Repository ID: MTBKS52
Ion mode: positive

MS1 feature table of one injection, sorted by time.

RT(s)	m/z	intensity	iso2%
909	649.652	1.6e1	-
909	145.956	6.9e1	-
909	115.966	6.8e1	-
909	588.553	4.6e1	-
909	558.500	4.3e1	-
909	117.961	3.1e1	-
909	600.547	3.1e1	-
909	640.625	3.0e1	-
909	490.440	2.1e1	-
909	615.576	1.5e1	-
909	677.672	1.3e1	-
909	163.993	1.2e1	-
910	622.619	5.0e1	-
910	101.509	5.0e1	-
910	480.458	4.7e1	-
910	492.457	4.1e1	-
910	635.633	2.7e1	-
910	670.624	2.4e1	-
910	597.612	2.4e1	-
910	178.994	1.6e1	-
910	511.499	3.2e1	-
910	313.902	2.6e1	-
910	639.658	2.3e1	-
910	617.589	2.0e1	-
910	124.965	1.7e1	-
911	494.467	5.8e1	-
911	532.480	4.7e1	-
911	648.638	4.4e1	-
911	602.571	4.2e1	-
911	664.659	3.5e1	-
911	478.443	2.7e1	-
911	573.523	1.9e1	-
911	516.373	1.7e1	-
911	207.020	1.2e1	-
911	180.965	1.2e1	-
911	594.593	5.7e1	-
911	518.474	4.4e1	-
911	624.635	4.4e1	-
911	661.645	2.8e1	-
912	622.634	5.4e1	-
912	506.475	5.1e1	-
912	515.359	3.6e1	-
912	672.634	3.2e1	-
912	468.463	3.0e1	-
912	284.916	2.7e1	-
912	114.015	2.7e1	-
912	154.974	2.1e1	-
912	113.516	1.2e1	-
912	606.599	6.7e1	-
912	581.584	3.5e1	-
912	539.528	3.3e1	-
912	544.483	3.2e1	-
912	537.525	3.1e1	-
912	514.521	2.6e1	-
912	647.627	2.2e1	-
913	165.988	5.2e1	-
913	658.617	3.1e1	-
913	117.958	2.4e1	-
913	666.686	2.4e1	-
913	582.599	5.3e1	-
913	621.619	2.9e1	-
913	556.585	2.6e1	-
913	599.514	1.9e1	-
913	274.902	1.5e1	-
914	494.474	6.5e1	-
914	165.992	4.9e1	-
914	537.530	4.5e1	-
914	663.663	2.6e1	-
914	623.611	2.5e1	-
914	154.968	2.2e1	-
914	698.664	2.1e1	-
914	105.955	1.1e1	-
914	560.516	6.1e1	-
914	110.018	4.8e1	-
914	484.482	4.2e1	-
914	644.612	3.9e1	-
914	660.638	3.9e1	-
914	630.590	3.8e1	-
914	101.010	3.8e1	-
914	521.485	3.5e1	-
914	453.787	3.1e1	-
914	619.599	3.1e1	-
914	688.660	3.0e1	-
914	495.464	2.2e1	-
914	647.643	2.2e1	-
914	494.821	2.1e1	-
914	706.727	1.8e1	-
914	306.898	1.5e1	-
914	720.724	1.4e1	-
914	476.430	1.2e1	-
915	624.636	4.6e1	-
915	142.992	4.4e1	-
915	617.573	2.6e1	-
915	504.465	2.4e1	-
915	528.551	2.1e1	-
915	511.506	4.4e1	-
915	539.532	4.2e1	-
915	623.629	2.6e1	-
915	587.525	2.1e1	-
915	136.021	1.5e1	-
